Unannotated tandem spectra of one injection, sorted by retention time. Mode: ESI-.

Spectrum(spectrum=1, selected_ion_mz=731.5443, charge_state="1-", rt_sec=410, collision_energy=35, ms2=[(113.025,72),(165.191,5),(238.029,6),(276.106,6),(281.249,9),(317.177,6),(376.241,9),(418.933,6),(462.288,36),(463.290,64),(469.317,14),(552.338,23),(553.341,74),(594.383,12),(595.388,60),(609.459,6),(685.438,100),(731.549,33)])

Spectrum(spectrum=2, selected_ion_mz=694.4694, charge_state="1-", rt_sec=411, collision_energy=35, ms2=[(82.001,2),(100.933,100),(115.920,42),(141.006,2),(158.975,88),(277.862,3),(430.052,3),(648.530,3)])

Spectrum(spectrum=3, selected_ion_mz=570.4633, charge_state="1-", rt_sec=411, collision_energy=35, ms2=[(186.772,41),(273.261,49),(280.200,52),(281.328,45),(449.742,44),(480.295,87),(526.333,100)])

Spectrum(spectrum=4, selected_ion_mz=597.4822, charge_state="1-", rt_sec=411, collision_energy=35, ms2=[(75.033,69),(97.110,65),(123.916,69),(128.167,57),(129.975,56),(147.046,74),(221.041,78),(223.175,64),(312.034,70),(370.260,65),(503.896,71),(552.497,100)])

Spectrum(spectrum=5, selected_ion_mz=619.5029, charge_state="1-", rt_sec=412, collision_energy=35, ms2=[(84.008,100),(206.262,23),(280.264,30),(340.387,22),(463.910,21),(483.298,29),(487.107,27),(534.486,59),(573.349,38),(595.158,22)])

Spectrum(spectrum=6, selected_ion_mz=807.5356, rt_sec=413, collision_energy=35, ms2=[(102.956,19),(118.007,17),(123.907,18),(124.831,13),(369.373,20),(446.518,20),(527.297,25),(628.520,22),(629.325,29),(629.519,100),(667.967,23),(693.572,24),(760.819,22),(761.422,33),(761.616,86)])

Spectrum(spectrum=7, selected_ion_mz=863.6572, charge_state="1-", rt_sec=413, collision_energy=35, ms2=[(108.990,13),(115.111,15),(119.137,19),(207.024,24),(281.247,62),(283.262,25),(340.326,22),(761.896,30),(821.951,25),(863.654,100)])

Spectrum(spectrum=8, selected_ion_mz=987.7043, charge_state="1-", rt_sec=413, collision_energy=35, ms2=[(110.140,49),(158.862,61),(162.894,68),(198.216,83),(243.026,97),(313.134,74),(328.076,91),(390.074,87),(859.747,91),(866.748,100)])

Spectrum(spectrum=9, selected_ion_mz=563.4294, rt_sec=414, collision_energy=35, ms2=[(100.933,26),(121.003,17),(129.000,15),(139.076,30),(158.975,36),(167.071,28),(191.851,13),(280.703,14),(342.219,14),(382.469,15),(563.430,100)])

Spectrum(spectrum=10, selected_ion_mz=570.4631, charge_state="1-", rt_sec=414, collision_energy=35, ms2=[(252.236,14),(391.232,45),(392.234,100),(408.320,17),(433.514,16),(524.331,82),(570.463,78)])

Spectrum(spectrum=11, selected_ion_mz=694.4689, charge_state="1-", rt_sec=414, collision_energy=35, ms2=[(99.925,2),(100.933,80),(115.920,59),(123.866,2),(158.975,100),(217.991,2),(648.335,2)])

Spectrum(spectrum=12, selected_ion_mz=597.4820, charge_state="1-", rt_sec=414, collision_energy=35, ms2=[(116.108,88),(263.119,81),(306.981,85),(391.714,79),(478.003,100),(520.014,78)])

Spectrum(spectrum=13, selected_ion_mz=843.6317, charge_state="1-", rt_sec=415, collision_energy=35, ms2=[(90.061,3),(106.133,6),(108.071,4),(115.912,4),(143.015,4),(169.852,5),(175.838,6),(179.107,8),(197.117,15),(213.146,6),(281.247,49),(457.937,6),(579.387,22),(843.631,100)])

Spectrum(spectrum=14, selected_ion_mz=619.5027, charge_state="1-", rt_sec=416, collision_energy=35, ms2=[(84.008,100),(111.995,42),(225.773,39),(331.282,45),(358.741,58),(399.177,47),(480.139,43),(483.297,84),(573.348,60)])

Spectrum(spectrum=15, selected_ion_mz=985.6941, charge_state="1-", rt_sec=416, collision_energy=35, ms2=[(112.119,53),(141.840,59),(184.234,67),(186.128,77),(279.112,76),(305.041,82),(307.196,76),(358.760,88),(372.701,73),(700.835,82),(939.811,91),(978.313,100)])

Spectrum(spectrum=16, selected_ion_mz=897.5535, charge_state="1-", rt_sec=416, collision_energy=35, ms2=[(99.108,10),(112.985,100),(156.059,18),(276.711,22),(292.263,22),(338.266,18),(429.984,19),(521.808,19),(611.707,21),(701.557,58),(719.376,30)])

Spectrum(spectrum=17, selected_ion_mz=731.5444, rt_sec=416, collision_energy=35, ms2=[(86.909,9),(100.933,13),(113.024,9),(129.887,9),(158.976,11),(245.210,8),(298.227,9),(462.288,37),(463.291,76),(493.822,9),(552.338,27),(553.341,87),(595.387,70),(685.439,100),(719.777,11)])

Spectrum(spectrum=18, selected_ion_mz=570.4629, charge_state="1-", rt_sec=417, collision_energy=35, ms2=[(135.862,17),(150.152,17),(262.034,14),(391.232,41),(392.234,94),(480.294,19),(524.331,100),(570.464,23)])

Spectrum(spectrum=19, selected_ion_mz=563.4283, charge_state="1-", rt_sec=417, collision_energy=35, ms2=[(115.910,24),(130.082,21),(139.076,29),(158.974,37),(253.924,20),(374.710,22),(563.430,100)])

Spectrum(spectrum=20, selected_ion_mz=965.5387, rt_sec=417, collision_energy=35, ms2=[(107.974,19),(109.104,17),(112.985,100),(117.142,20),(117.977,19),(195.152,28),(212.778,32),(250.997,33),(442.522,33)])

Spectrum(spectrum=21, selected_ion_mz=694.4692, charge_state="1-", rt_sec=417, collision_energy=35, ms2=[(100.933,82),(115.920,63),(158.974,100),(159.062,10),(168.927,11),(445.040,12),(496.099,11),(552.636,11),(634.890,11),(648.536,15)])

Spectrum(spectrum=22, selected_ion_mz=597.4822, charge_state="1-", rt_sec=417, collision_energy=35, ms2=[(169.184,74),(178.138,80),(192.201,73),(310.274,100),(353.031,86),(492.555,76)])

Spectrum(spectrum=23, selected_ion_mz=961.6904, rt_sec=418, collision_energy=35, ms2=[(96.889,47),(172.881,90),(193.817,87),(206.982,83),(229.016,79),(249.971,88),(291.082,95),(325.921,93),(333.379,86),(436.437,94),(437.398,88),(656.918,100)])

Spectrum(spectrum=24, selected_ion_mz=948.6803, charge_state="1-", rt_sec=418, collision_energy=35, ms2=[(123.110,69),(235.186,82),(269.886,90),(310.009,83),(310.778,94),(344.129,85),(353.017,91),(530.574,99),(532.762,89),(831.320,100),(856.491,100)])

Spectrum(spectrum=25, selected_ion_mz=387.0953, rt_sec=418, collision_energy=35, ms2=[(80.037,68),(118.011,60),(123.987,64),(134.006,59),(136.893,100),(149.009,75),(165.039,74),(165.903,69),(183.110,60),(269.211,60),(294.959,60)])

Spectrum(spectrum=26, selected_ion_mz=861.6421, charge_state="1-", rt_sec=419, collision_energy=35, ms2=[(112.110,12),(159.981,15),(198.986,18),(199.045,18),(221.885,18),(234.808,17),(281.247,57),(307.322,19),(328.972,21),(345.919,19),(509.599,20),(640.172,23),(729.112,20),(793.617,34),(861.640,100)])

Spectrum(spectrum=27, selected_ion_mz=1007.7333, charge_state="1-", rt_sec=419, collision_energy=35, ms2=[(123.832,53),(141.920,60),(171.997,66),(224.015,97),(236.965,66),(281.247,100),(461.281,78),(621.161,81),(629.355,97),(638.778,100)])

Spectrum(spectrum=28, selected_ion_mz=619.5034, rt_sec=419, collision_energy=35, ms2=[(110.882,47),(148.976,58),(154.067,57),(181.865,62),(205.180,74),(244.290,59),(252.913,64),(483.296,89),(534.487,61),(560.854,68),(573.344,100)])

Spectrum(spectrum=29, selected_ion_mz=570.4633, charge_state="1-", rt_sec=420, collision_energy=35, ms2=[(119.847,14),(130.966,14),(236.198,14),(243.939,13),(249.150,14),(391.233,57),(392.235,100),(480.294,25),(524.330,75),(566.306,17)])

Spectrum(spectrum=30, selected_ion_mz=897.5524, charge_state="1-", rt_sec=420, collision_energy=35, ms2=[(92.900,8),(94.017,8),(105.845,9),(109.022,12),(112.985,100),(121.887,11),(169.967,14),(180.972,28),(227.956,15),(245.043,16),(338.299,15),(397.126,15),(525.207,19),(698.732,20),(701.555,46)])

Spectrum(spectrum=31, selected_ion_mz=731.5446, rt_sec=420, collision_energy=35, ms2=[(100.933,10),(158.976,10),(319.779,8),(376.240,8),(462.288,28),(463.290,58),(498.383,7),(552.337,20),(553.341,61),(594.385,9),(595.387,49),(619.149,7),(685.438,100)])

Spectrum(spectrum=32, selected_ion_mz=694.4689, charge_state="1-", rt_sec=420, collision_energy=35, ms2=[(83.103,10),(100.933,57),(115.920,66),(146.055,9),(158.974,100),(214.138,10),(349.916,10),(407.325,11),(648.528,13),(659.769,11)])

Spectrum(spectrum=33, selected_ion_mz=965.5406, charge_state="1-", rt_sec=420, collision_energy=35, ms2=[(112.985,100),(116.933,21),(118.034,21),(125.918,28),(126.063,22),(160.112,23),(179.026,34),(329.231,39),(347.347,33),(766.736,33)])

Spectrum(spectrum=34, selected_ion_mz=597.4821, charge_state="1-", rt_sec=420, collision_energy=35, ms2=[(75.991,56),(159.149,55),(181.828,50),(294.897,60),(428.824,49),(552.497,100)])

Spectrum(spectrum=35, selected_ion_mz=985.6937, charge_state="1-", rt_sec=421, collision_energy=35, ms2=[(104.863,41),(121.131,47),(128.878,50),(144.984,61),(153.042,55),(171.949,62),(274.815,71),(394.113,78),(507.406,75),(508.243,77),(551.602,75),(640.735,67),(724.420,77),(744.011,73),(855.812,84),(877.432,95),(908.843,76),(985.693,100)])

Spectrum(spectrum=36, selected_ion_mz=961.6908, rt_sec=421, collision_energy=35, ms2=[(103.029,39),(123.898,50),(139.996,55),(140.848,63),(257.183,75),(348.416,73),(421.886,76),(642.137,81),(687.684,76),(701.803,77),(707.848,100)])

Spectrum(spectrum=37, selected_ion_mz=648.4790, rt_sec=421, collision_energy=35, ms2=[(112.985,100),(123.938,26),(272.804,24),(395.787,31),(480.294,73),(507.880,33),(612.394,44)])

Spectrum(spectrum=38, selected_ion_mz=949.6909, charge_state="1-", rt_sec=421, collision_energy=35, ms2=[(135.848,31),(136.080,23),(223.037,38),(224.959,32),(225.192,38),(255.232,62),(281.247,38),(341.139,35),(500.483,40),(560.914,38),(844.459,41),(949.680,100)])

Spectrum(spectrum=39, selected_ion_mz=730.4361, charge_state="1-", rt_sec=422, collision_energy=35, ms2=[(100.933,9),(106.052,6),(130.868,6),(158.975,14),(196.111,6),(224.058,8),(249.965,6),(449.003,7),(462.288,36),(463.289,74),(552.338,20),(553.341,73),(594.386,10),(595.388,52),(685.438,100)])

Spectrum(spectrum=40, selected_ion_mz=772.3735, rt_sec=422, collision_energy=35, ms2=[(95.125,3),(100.933,18),(102.109,3),(115.920,18),(158.974,33),(300.156,6),(314.348,5),(375.235,6),(388.450,5),(438.877,6),(462.284,54),(480.294,5),(528.268,6),(540.209,6),(594.381,100),(663.884,6),(726.477,49),(758.851,5)])

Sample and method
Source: Homo sapiens
Mass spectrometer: Obitrap ID-X Tribrid
Method: HILIC, negative ESI, metabolomics
Clinical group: deceased body donor
Time: 2-10 days (fresh, pre-placement)
Material: tibial bone
Decomposition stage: Fresh
Project: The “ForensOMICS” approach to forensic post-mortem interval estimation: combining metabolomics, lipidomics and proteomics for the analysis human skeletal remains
